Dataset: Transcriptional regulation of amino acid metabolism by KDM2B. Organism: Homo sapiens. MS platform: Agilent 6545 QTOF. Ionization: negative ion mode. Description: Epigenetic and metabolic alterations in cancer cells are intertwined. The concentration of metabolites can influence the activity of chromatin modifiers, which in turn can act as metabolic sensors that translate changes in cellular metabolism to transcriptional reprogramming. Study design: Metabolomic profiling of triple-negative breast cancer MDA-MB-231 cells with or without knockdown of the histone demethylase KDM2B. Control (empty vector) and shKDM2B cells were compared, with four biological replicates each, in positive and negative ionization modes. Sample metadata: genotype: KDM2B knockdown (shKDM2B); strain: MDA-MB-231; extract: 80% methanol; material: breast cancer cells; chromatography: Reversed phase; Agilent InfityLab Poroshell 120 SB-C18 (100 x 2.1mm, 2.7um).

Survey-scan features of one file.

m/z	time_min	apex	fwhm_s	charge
377.025	11.56	6.0e4	12	-
473.026	11.56	4.6e4	59	-
338.034	11.56	3.8e4	37	-
343.003	11.57	1.0e5	7	-
347.034	11.58	7.9e4	112	-
483.169	11.58	4.5e4	5	1
367.065	11.59	1.4e5	3	-
247.000	11.59	1.1e5	6	-
441.020	11.59	4.6e4	78	-
215.042	11.59	4.1e4	11	-
489.199	11.59	4.1e4	6	-
489.039	11.59	3.5e4	35	-
287.013	11.60	1.1e5	114	-
525.021	11.60	3.6e4	15	-
244.985	11.61	6.8e4	21	-
259.119	11.61	6.1e4	4	-
317.023	11.62	8.8e4	66	-
187.133	11.62	4.7e4	4	-
160.975	11.66	5.6e4	6	-
377.025	11.67	5.9e4	10	-
337.029	11.68	2.3e5	185	-
245.139	11.68	4.8e4	5	-
242.985	11.68	4.3e4	16	-
365.024	11.69	1.2e5	67	-
358.996	11.70	3.2e5	100	-
268.985	11.70	8.9e4	62	-
347.034	11.70	6.7e4	7	-
209.094	11.71	2.6e5	7	1
310.996	11.71	6.9e4	9	-
214.993	11.75	5.2e4	9	-
417.000	11.75	1.0e5	112	-
283.001	11.77	1.2e5	135	-
523.024	11.77	4.2e4	23	-
1034.551	11.77	3.8e4	4	2
371.015	11.78	1.3e5	105	-
182.896	11.78	6.0e4	60	-
505.034	11.78	4.1e4	66	-
387.026	11.79	2.9e5	150	1
289.166	11.79	6.2e4	5	-
491.018	11.79	5.6e4	68	-
461.007	11.79	5.5e4	6	-
541.015	11.79	3.8e4	5	-
329.004	11.80	1.6e5	43	-
427.042	11.80	6.6e4	6	-
345.018	11.80	5.7e4	45	-
431.016	11.81	1.2e5	174	-
397.030	11.81	1.1e5	110	-
292.987	11.81	7.7e4	8	-
427.021	11.81	6.4e4	12	-
374.014	11.81	5.4e4	100	-
515.035	11.81	4.8e4	42	-
207.046	11.81	4.2e4	10	-
446.893	11.81	3.7e4	11	-
215.128	11.81	1.8e5	5	-
451.003	11.81	9.3e4	29	-
298.997	11.81	4.7e4	5	-
259.155	11.84	8.8e4	6	-
188.951	11.86	1.7e5	5	-
461.045	11.86	5.8e4	3	-
253.108	11.88	1.1e5	7	1
417.018	11.88	9.3e4	9	-
406.997	11.88	7.4e4	32	-
206.050	11.88	4.4e4	7	-
415.022	11.89	1.5e5	151	-
403.198	11.89	8.5e4	4	1
271.156	11.89	4.9e4	6	-
392.005	11.89	4.2e4	95	-
449.006	11.89	1.1e5	92	-
264.138	11.89	8.8e4	4	-
296.148	11.89	6.8e4	5	-
311.013	11.89	6.6e4	11	-
278.988	11.91	1.1e5	22	-
193.090	11.91	7.6e4	5	-
421.187	11.91	4.6e4	4	-
173.027	11.91	7.6e4	11	-
279.127	11.92	1.2e5	6	-
418.235	11.93	1.2e5	4	1
372.230	11.93	6.2e4	4	-
587.763	11.94	1.0e5	4	2
343.159	11.94	4.8e4	6	-
258.171	11.97	7.9e4	5	-
414.151	11.97	3.5e4	8	-
326.989	11.98	2.9e5	33	1
215.128	11.98	8.1e4	6	-
188.932	11.99	9.0e4	379	-
344.998	11.99	4.7e4	3	-
242.986	11.99	3.7e4	5	-
339.156	12.00	1.3e5	4	1
329.190	12.00	1.2e5	5	1
427.042	12.00	6.0e4	3	-
491.054	12.00	3.8e4	5	-
343.004	12.01	2.1e5	21	-
293.151	12.01	1.7e5	4	-
503.214	12.01	1.0e5	5	1
312.991	12.01	5.7e4	13	-
273.135	12.01	4.9e4	6	-
361.011	12.02	1.8e5	52	1
271.001	12.02	1.4e5	11	-
335.014	12.02	1.3e5	143	1
413.026	12.02	9.8e4	154	-
186.998	12.02	6.1e4	52	-
451.003	12.04	1.2e5	5	-
435.028	12.04	7.1e4	5	-
207.018	12.04	5.1e4	5	-
269.085	12.07	1.9e5	6	1
511.024	12.07	4.5e4	43	-
251.093	12.08	2.6e5	5	1
320.999	12.08	1.8e5	72	-
177.018	12.08	1.3e5	9	-
403.021	12.08	1.1e5	65	1
526.166	12.08	8.1e4	5	1
347.013	12.08	7.6e4	15	-
253.010	12.08	6.0e4	20	1
194.030	12.09	4.2e4	131	-
547.042	12.09	3.5e4	28	1
401.006	12.11	1.8e5	88	-
300.992	12.11	1.2e5	134	-
521.044	12.11	3.7e4	16	-
383.015	12.12	1.8e5	189	-
299.012	12.12	6.1e4	60	-
205.932	12.12	5.8e4	24	-
489.039	12.12	4.0e4	29	-
245.002	12.13	1.1e5	33	-
519.011	12.13	5.2e4	63	-
207.046	12.13	5.1e4	5	-
259.155	12.14	3.2e5	5	1
407.016	12.14	8.7e4	20	1
281.046	12.14	7.1e4	12	-
287.151	12.15	2.0e5	4	1
170.870	12.15	3.9e4	17	-
369.000	12.17	1.5e5	11	-
315.008	12.17	9.1e4	67	-
289.009	12.17	8.8e4	51	-
466.998	12.17	7.1e4	58	1
222.085	12.17	5.6e4	5	-
224.995	12.17	4.9e4	17	-
207.018	12.17	4.0e4	4	-
279.006	12.18	6.7e4	7	-
250.994	12.18	6.1e4	4	-
189.931	12.18	5.9e4	54	-
206.050	12.18	5.0e4	7	-
517.031	12.18	3.9e4	39	-
229.009	12.18	3.7e4	4	-
344.997	12.20	9.1e4	15	-
162.982	12.20	8.4e4	159	-
411.047	12.22	7.5e4	33	-
489.021	12.22	4.8e4	6	-
241.145	12.25	1.0e5	4	-
272.187	12.25	8.6e4	5	-
328.988	12.26	1.6e5	9	-
331.002	12.26	8.5e4	109	-
193.030	12.26	6.9e4	35	-
310.995	12.26	6.1e4	19	-
370.961	12.27	3.1e5	4	1
425.025	12.28	7.0e4	93	-
160.975	12.28	5.3e4	5	-
282.983	12.29	1.7e5	12	1
445.033	12.29	9.1e4	122	-
161.045	12.33	5.2e4	20	-
252.990	12.33	3.9e4	7	-
447.027	12.34	1.7e5	130	-
344.980	12.34	1.5e5	7	-
466.998	12.34	7.1e4	8	-
273.171	12.34	7.1e4	8	-
207.046	12.34	5.4e4	11	-
356.999	12.35	2.5e5	59	1
367.020	12.35	1.2e5	94	1
407.016	12.35	8.9e4	5	-
365.005	12.35	8.8e4	7	-
346.995	12.36	1.7e5	20	-
353.004	12.36	1.6e5	148	-
271.156	12.36	1.1e5	5	1
523.024	12.36	5.4e4	39	-
419.033	12.39	2.2e5	136	-
280.983	12.39	1.4e5	11	-
293.050	12.39	1.1e5	17	-
245.002	12.39	6.2e4	7	-
541.015	12.39	4.5e4	5	-
401.089	12.40	3.3e5	4	1
268.985	12.40	1.2e5	8	-
537.039	12.40	4.0e4	29	-
575.036	12.40	3.7e4	8	-
160.976	12.41	4.7e4	4	-
283.001	12.42	8.0e4	46	-
313.011	12.43	7.5e4	16	-
228.990	12.43	4.1e4	22	-
288.992	12.44	8.5e4	10	-
344.997	12.44	8.1e4	3	-
281.143	12.45	7.7e4	4	-
491.018	12.45	4.9e4	22	1
187.097	12.46	3.7e4	3	-
473.193	12.47	1.5e5	11	1
477.038	12.47	8.6e4	83	-
295.000	12.47	8.2e4	95	-
489.038	12.47	5.6e4	17	-
533.027	12.47	4.9e4	26	-
561.020	12.47	3.9e4	40	-
170.870	12.47	3.7e4	13	-
240.990	12.48	1.8e5	12	1
213.149	12.48	6.0e4	5	-
287.151	12.48	5.2e4	6	-
521.044	12.48	4.7e4	15	-
285.171	12.48	4.3e4	17	-
573.020	12.48	4.2e4	36	1
569.046	12.48	4.2e4	3	-
185.118	12.48	3.7e4	12	-
429.036	12.51	1.2e5	108	-
251.096	12.52	3.0e5	4	1
433.012	12.52	1.9e5	162	-
401.005	12.52	1.7e5	78	-
238.072	12.52	6.9e4	7	-
453.017	12.53	1.9e5	8	1
368.999	12.53	1.5e5	12	-
321.057	12.53	1.3e5	11	-
481.013	12.53	1.3e5	122	-
351.157	12.53	1.1e5	4	1
329.004	12.53	1.1e5	62	-
459.028	12.53	7.7e4	36	-
371.015	12.54	1.2e5	25	-
161.045	12.54	5.1e4	13	-
305.151	12.54	4.0e4	3	-
393.018	12.55	1.1e5	78	-
311.133	12.55	4.9e4	9	-
243.006	12.55	4.8e4	24	-
512.270	12.55	4.1e4	7	1
360.994	12.56	1.8e5	11	1
199.134	12.56	8.6e4	6	-
269.139	12.56	6.9e4	8	-
186.998	12.56	6.6e4	8	-
297.135	12.56	5.4e4	4	-
379.001	12.58	1.9e5	78	-
489.001	12.58	4.2e4	5	-
417.214	12.60	1.0e5	5	1
312.991	12.61	8.1e4	63	-
273.135	12.61	5.5e4	3	-
253.010	12.61	3.5e4	6	-
279.006	12.62	6.5e4	12	-
551.017	12.62	4.1e4	34	-
308.050	12.62	3.7e4	75	-
406.997	12.63	1.2e5	29	-
344.980	12.63	1.1e5	10	-
286.202	12.63	4.0e4	3	-
338.989	12.64	1.8e5	14	1
332.998	12.64	1.1e5	58	-
489.038	12.64	5.0e4	5	-
347.244	12.64	4.6e4	5	-
376.985	12.65	1.6e5	41	1
320.999	12.65	1.4e5	16	-
464.187	12.65	8.7e4	5	1
380.999	12.65	7.8e4	5	-
406.021	12.65	5.0e4	95	-
288.992	12.66	9.9e4	11	-
493.013	12.66	7.1e4	44	-
244.985	12.66	7.0e4	38	-
201.113	12.66	5.1e4	4	-
527.035	12.68	1.0e5	83	-
182.987	12.68	4.3e4	9	-
259.155	12.69	7.0e4	6	-
374.990	12.70	1.8e5	60	-
365.005	12.70	1.0e5	63	-
317.003	12.70	9.1e4	105	-
871.496	12.70	8.6e4	4	1
160.976	12.71	5.0e4	11	-
201.149	12.71	4.9e4	5	-
268.985	12.72	5.3e4	12	-
293.003	12.72	5.3e4	23	-
267.124	12.72	4.4e4	5	-
303.182	12.73	4.0e4	5	-
299.187	12.73	3.6e4	8	-
272.187	12.74	7.5e4	5	-
499.004	12.75	8.7e4	68	-
187.133	12.75	3.7e4	4	-
209.154	12.77	7.0e4	5	-
543.047	12.77	6.0e4	9	-
244.002	12.77	5.0e4	7	-
583.024	12.77	4.6e4	50	-
389.005	12.78	1.4e5	152	-
298.994	12.78	1.3e5	9	-
331.001	12.78	9.9e4	23	-
477.038	12.78	8.0e4	7	-
297.147	12.78	6.5e4	6	1
292.049	12.78	6.3e4	375	-
549.036	12.78	3.8e4	5	-
182.896	12.79	5.3e4	10	-
597.038	12.79	4.4e4	31	-
271.192	12.79	3.9e4	7	-
161.045	12.81	5.0e4	6	-
285.171	12.81	4.0e4	7	-
199.016	12.83	5.5e4	3	-
403.234	12.83	3.4e4	5	-
289.009	12.84	7.6e4	26	-
287.151	12.85	3.8e4	10	-
356.999	12.86	1.5e5	60	-
327.007	12.86	7.5e4	10	-
533.007	12.86	6.9e4	22	-
310.995	12.86	6.4e4	28	-
182.987	12.86	4.4e4	5	-
455.015	12.87	3.0e5	116	-
417.018	12.87	1.5e5	125	-
499.004	12.87	9.3e4	7	-
493.013	12.87	7.3e4	10	-
517.031	12.87	6.7e4	35	-
161.045	12.87	5.9e4	7	-
498.171	12.87	5.9e4	4	1
549.001	12.87	5.2e4	37	-
506.179	12.87	5.2e4	10	-
399.202	12.87	4.3e4	5	-
388.106	12.88	1.6e5	5	-
403.002	12.88	1.3e5	109	-
288.182	12.88	1.0e5	5	-
284.996	12.88	9.9e4	108	-
300.134	12.88	8.5e4	5	-
342.102	12.88	7.4e4	3	-
197.807	12.88	6.8e4	8	-
257.176	12.88	5.6e4	8	-
340.153	12.88	5.2e4	5	-
229.009	12.88	5.0e4	11	-
587.037	12.88	4.5e4	35	-
348.060	12.88	4.4e4	77	-
195.810	12.88	4.3e4	9	-
199.804	12.88	4.1e4	5	-
264.158	12.88	3.9e4	3	-
465.018	12.89	2.2e5	130	1
485.360	12.89	1.8e5	3	1
445.012	12.89	1.1e5	128	-
489.037	12.89	6.6e4	6	-
372.134	12.89	6.3e4	5	-
555.029	12.89	5.4e4	51	-
573.058	12.89	5.2e4	17	-
225.149	12.89	4.5e4	5	-
267.007	12.89	4.1e4	24	-
423.008	12.90	3.5e5	110	1
443.015	12.90	1.1e5	109	-
339.008	12.90	1.1e5	12	-
348.201	12.90	8.8e4	6	-
459.028	12.90	7.9e4	7	-
326.989	12.90	7.8e4	13	-
437.023	12.92	2.9e5	114	-
421.012	12.92	1.4e5	139	-
361.010	12.92	1.3e5	47	-
407.015	12.92	1.1e5	8	-
531.010	12.92	1.1e5	77	-
477.038	12.92	1.0e5	5	1
413.005	12.92	1.0e5	143	-
311.013	12.92	4.5e4	6	-
436.011	12.92	3.6e4	17	-
463.023	12.93	1.3e5	152	-
197.003	12.93	3.5e4	5	-
347.197	12.94	1.1e5	4	-
318.068	12.95	8.3e4	79	-
186.998	12.96	4.3e4	6	-
120.044	12.96	3.6e4	5	-
193.099	12.97	1.6e5	7	-
385.012	12.98	1.6e5	153	-
411.008	12.98	1.1e5	115	-
431.033	12.98	1.1e5	14	-
427.021	12.98	9.8e4	90	-
251.054	12.98	9.0e4	11	-
127.000	12.98	5.8e4	420	-
283.192	12.98	4.1e4	11	-
871.496	12.99	2.8e5	5	1
399.026	12.99	1.2e5	9	-
265.033	12.99	9.9e4	45	-
310.995	12.99	6.1e4	10	-
309.171	12.99	5.6e4	5	-
238.037	12.99	4.4e4	30	-
357.175	12.99	4.0e4	6	-
287.186	12.99	3.9e4	5	-
442.002	13.01	3.6e4	52	-
335.013	13.02	1.0e5	6	-
485.026	13.02	1.0e5	52	1
315.008	13.02	8.1e4	42	-
252.990	13.02	7.5e4	7	-
531.246	13.02	3.9e4	5	-
301.166	13.03	1.3e5	6	1
250.994	13.03	1.3e5	3	-
331.002	13.03	6.8e4	5	-
182.896	13.03	4.6e4	14	-
259.192	13.05	4.0e4	6	-
278.057	13.05	3.4e4	5	-
273.171	13.06	1.9e5	4	1
299.187	13.06	8.2e4	12	-
272.187	13.06	3.5e4	4	-
338.989	13.07	1.3e5	21	-
298.994	13.07	1.1e5	13	-
344.997	13.07	9.8e4	67	-
304.213	13.07	6.8e4	4	-
489.037	13.07	6.4e4	7	-
541.031	13.07	5.8e4	4	-
408.992	13.08	2.3e5	104	-
483.008	13.08	1.9e5	122	-
318.146	13.08	1.4e5	2	-
513.018	13.08	1.2e5	95	-
431.033	13.08	1.1e5	8	-
363.008	13.08	1.1e5	151	-
577.031	13.08	8.5e4	95	-
517.012	13.08	7.4e4	13	-
313.148	13.08	6.5e4	7	-
615.029	13.08	3.9e4	28	-
470.033	13.09	4.7e4	77	-
